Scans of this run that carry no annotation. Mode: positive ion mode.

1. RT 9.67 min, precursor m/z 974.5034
peak_mz = np.array([87.045, 89.060, 91.058, 103.076, 104.079, 117.091, 133.086, 147.047, 147.101, 167.055, 191.073, 225.043, 239.095, 299.061])
intensity = np.array([46, 93, 57, 1000, 52, 41, 53, 96, 271, 80, 41, 44, 184, 111])

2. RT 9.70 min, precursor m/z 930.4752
peak_mz = np.array([89.060, 91.058, 95.016, 103.076, 104.079, 115.076, 133.086, 147.047, 147.101, 167.055, 191.073, 225.042, 239.095, 299.061])
intensity = np.array([74, 53, 36, 1000, 47, 38, 40, 95, 236, 67, 41, 42, 160, 104])

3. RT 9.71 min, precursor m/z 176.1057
peak_mz = np.array([82.053, 83.061, 93.045, 94.053, 95.061, 108.068, 120.056, 134.071, 135.079, 136.074, 136.085, 153.089, 161.082, 176.106])
intensity = np.array([380, 42, 75, 157, 217, 102, 67, 531, 1000, 51, 87, 70, 94, 670])

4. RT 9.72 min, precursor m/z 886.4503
peak_mz = np.array([89.060, 91.058, 95.016, 103.076, 104.079, 147.047, 147.101, 167.055, 191.073, 225.043, 237.079, 239.095, 299.061, 886.449])
intensity = np.array([63, 53, 39, 1000, 48, 99, 231, 68, 46, 42, 44, 139, 93, 36])

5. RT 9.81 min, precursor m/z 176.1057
peak_mz = np.array([82.053, 93.045, 94.053, 95.061, 108.068, 120.056, 134.071, 135.079, 136.074, 136.085, 137.082, 153.089, 161.082, 176.106])
intensity = np.array([344, 67, 152, 197, 91, 60, 505, 1000, 48, 88, 41, 71, 75, 665])

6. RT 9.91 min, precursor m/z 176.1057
peak_mz = np.array([82.053, 83.061, 93.045, 94.053, 95.061, 108.068, 120.056, 134.071, 135.079, 136.074, 136.085, 153.089, 161.082, 176.106])
intensity = np.array([351, 37, 67, 137, 195, 91, 56, 467, 1000, 49, 86, 70, 81, 729])

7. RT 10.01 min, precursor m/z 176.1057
peak_mz = np.array([82.053, 93.045, 94.053, 95.061, 108.068, 120.056, 134.071, 135.079, 136.074, 136.085, 137.082, 153.089, 161.082, 176.106])
intensity = np.array([375, 73, 165, 214, 106, 67, 527, 1000, 44, 85, 40, 63, 95, 644])

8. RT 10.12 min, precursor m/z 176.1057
peak_mz = np.array([82.053, 93.045, 94.053, 95.061, 108.068, 120.056, 134.071, 135.079, 136.074, 136.085, 137.082, 153.089, 161.082, 176.106])
intensity = np.array([398, 78, 156, 222, 100, 66, 514, 1000, 47, 86, 39, 72, 93, 718])

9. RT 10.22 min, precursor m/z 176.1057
peak_mz = np.array([82.053, 93.045, 94.053, 95.061, 108.068, 120.056, 134.071, 135.079, 136.074, 136.085, 137.082, 153.089, 161.082, 176.106])
intensity = np.array([338, 72, 148, 209, 94, 59, 506, 1000, 55, 96, 49, 65, 88, 649])

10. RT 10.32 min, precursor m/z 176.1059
peak_mz = np.array([82.053, 93.045, 94.053, 95.061, 108.068, 120.056, 134.071, 135.079, 136.074, 136.085, 137.082, 153.089, 161.082, 176.106])
intensity = np.array([324, 73, 149, 185, 86, 58, 476, 1000, 47, 82, 35, 69, 78, 637])

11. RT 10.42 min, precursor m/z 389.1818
peak_mz = np.array([83.050, 101.061, 111.044, 127.077, 129.056, 149.025, 155.070, 156.076, 167.034, 173.081, 217.111, 255.062, 345.161, 389.180])
intensity = np.array([71, 39, 161, 45, 46, 857, 1000, 84, 83, 330, 156, 36, 50, 429])

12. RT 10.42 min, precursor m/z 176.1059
peak_mz = np.array([82.053, 93.045, 94.053, 95.061, 108.068, 120.056, 134.071, 135.079, 136.074, 136.085, 137.082, 153.089, 161.082, 176.106])
intensity = np.array([351, 69, 146, 201, 86, 59, 478, 1000, 54, 92, 43, 68, 83, 664])

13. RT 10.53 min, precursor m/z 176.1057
peak_mz = np.array([82.053, 93.045, 94.053, 95.061, 108.068, 120.056, 134.071, 135.079, 136.074, 136.084, 137.082, 153.089, 161.082, 176.105])
intensity = np.array([322, 62, 137, 177, 80, 55, 459, 1000, 37, 79, 36, 70, 74, 656])

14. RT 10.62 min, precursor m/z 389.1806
peak_mz = np.array([83.051, 111.046, 127.077, 129.056, 149.023, 155.072, 156.074, 167.034, 173.081, 217.110, 255.062, 261.137, 345.155, 389.179])
intensity = np.array([87, 148, 49, 55, 914, 1000, 95, 128, 327, 167, 49, 47, 64, 457])

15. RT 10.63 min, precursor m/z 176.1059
peak_mz = np.array([82.053, 93.045, 94.053, 95.061, 108.068, 120.056, 134.071, 135.079, 136.074, 136.085, 137.082, 153.089, 161.082, 176.106])
intensity = np.array([357, 71, 141, 203, 89, 61, 486, 1000, 53, 96, 46, 73, 86, 677])

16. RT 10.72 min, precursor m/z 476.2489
peak_mz = np.array([83.050, 87.093, 111.046, 113.061, 129.056, 151.099, 155.070, 173.083, 217.111, 341.211, 341.339, 389.186, 433.206, 434.215])
intensity = np.array([52, 39, 170, 40, 53, 41, 1000, 217, 183, 41, 36, 156, 568, 66])

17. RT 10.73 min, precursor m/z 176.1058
peak_mz = np.array([82.053, 93.045, 94.053, 95.061, 108.068, 110.072, 120.056, 134.071, 135.079, 136.074, 136.085, 153.089, 161.082, 176.106])
intensity = np.array([365, 73, 155, 208, 97, 41, 68, 537, 1000, 56, 89, 65, 91, 624])

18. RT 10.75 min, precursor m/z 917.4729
peak_mz = np.array([87.045, 89.061, 91.059, 95.016, 103.076, 104.080, 117.092, 133.088, 147.049, 147.102, 225.046, 227.024, 299.067, 319.176])
intensity = np.array([35, 101, 44, 66, 1000, 62, 22, 52, 41, 185, 55, 21, 40, 20])

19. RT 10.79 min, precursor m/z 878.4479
peak_mz = np.array([89.061, 95.017, 103.076, 104.080, 133.087, 147.101, 225.046, 299.064, 363.206, 407.232, 856.421, 857.083, 861.932, 862.423])
intensity = np.array([75, 57, 1000, 50, 36, 163, 55, 28, 66, 29, 55, 31, 27, 28])

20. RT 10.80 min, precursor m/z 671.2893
peak_mz = np.array([87.948, 90.977, 103.076, 147.103, 149.976, 158.966, 226.955, 255.236, 283.265, 301.215, 671.288])
intensity = np.array([7, 62, 67, 10, 8, 37, 39, 41, 15, 12, 1000])

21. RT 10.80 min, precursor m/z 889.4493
peak_mz = np.array([89.061, 90.978, 103.076, 147.102, 319.177, 363.204, 451.256, 495.288, 855.428, 857.418, 864.047, 864.243, 868.438, 878.439])
intensity = np.array([82, 77, 1000, 164, 39, 39, 46, 40, 86, 48, 82, 81, 39, 38])

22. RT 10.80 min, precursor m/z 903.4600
peak_mz = np.array([89.061, 90.978, 103.076, 147.101, 158.966, 226.951, 407.231, 465.229, 875.620, 875.774, 886.938, 890.253, 891.061, 893.609])
intensity = np.array([38, 115, 1000, 198, 98, 182, 46, 37, 78, 46, 40, 119, 38, 40])

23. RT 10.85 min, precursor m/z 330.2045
peak_mz = np.array([83.061, 124.087, 125.071, 125.091, 148.089, 165.113, 166.097, 166.117, 190.100, 196.024, 207.124, 208.127, 230.140, 231.126])
intensity = np.array([78, 964, 59, 72, 135, 863, 182, 96, 29, 84, 1000, 142, 127, 27])

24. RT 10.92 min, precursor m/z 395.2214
peak_mz = np.array([116.972, 116.986, 158.997, 173.013, 174.990, 177.006, 189.006, 191.024, 330.827, 331.177, 332.821, 333.179, 349.189, 367.205])
intensity = np.array([587, 317, 311, 709, 948, 485, 878, 323, 325, 1000, 315, 324, 864, 402])

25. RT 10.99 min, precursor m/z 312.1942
peak_mz = np.array([107.061, 124.089, 148.087, 189.113, 214.873, 218.868, 230.144, 248.900, 254.144, 266.910, 271.170, 276.878, 308.899, 312.194])
intensity = np.array([179, 260, 410, 594, 167, 391, 189, 223, 277, 214, 160, 132, 1000, 206])

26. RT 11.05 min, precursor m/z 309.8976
peak_mz = np.array([84.961, 155.976, 228.877, 230.877, 246.885, 246.906, 257.877, 262.886, 264.884, 264.920, 265.918, 268.871, 286.882, 288.884])
intensity = np.array([575, 401, 626, 340, 419, 563, 446, 632, 377, 503, 407, 712, 1000, 394])

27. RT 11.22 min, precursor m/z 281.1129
peak_mz = np.array([84.960, 89.060, 107.072, 175.053, 193.100, 208.887, 219.076, 220.083, 226.898, 231.899, 236.882, 237.087, 241.888, 259.894])
intensity = np.array([161, 362, 308, 140, 248, 240, 1000, 115, 104, 526, 371, 421, 159, 417])

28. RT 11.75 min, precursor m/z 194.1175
peak_mz = np.array([82.935, 89.061, 107.051, 113.965, 126.972, 135.046, 136.049, 141.972, 142.980, 149.964, 170.976, 172.980, 188.925, 194.121])
intensity = np.array([28, 50, 31, 28, 27, 477, 54, 86, 89, 48, 199, 35, 81, 1000])

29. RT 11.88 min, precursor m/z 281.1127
peak_mz = np.array([84.961, 87.882, 89.060, 107.072, 147.057, 149.073, 175.053, 193.100, 219.076, 220.082, 231.903, 236.879, 237.087, 253.884])
intensity = np.array([67, 58, 487, 280, 77, 82, 99, 259, 1000, 202, 88, 82, 409, 224])

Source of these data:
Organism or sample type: Homo sapiens
Mass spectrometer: Q Exactive
Study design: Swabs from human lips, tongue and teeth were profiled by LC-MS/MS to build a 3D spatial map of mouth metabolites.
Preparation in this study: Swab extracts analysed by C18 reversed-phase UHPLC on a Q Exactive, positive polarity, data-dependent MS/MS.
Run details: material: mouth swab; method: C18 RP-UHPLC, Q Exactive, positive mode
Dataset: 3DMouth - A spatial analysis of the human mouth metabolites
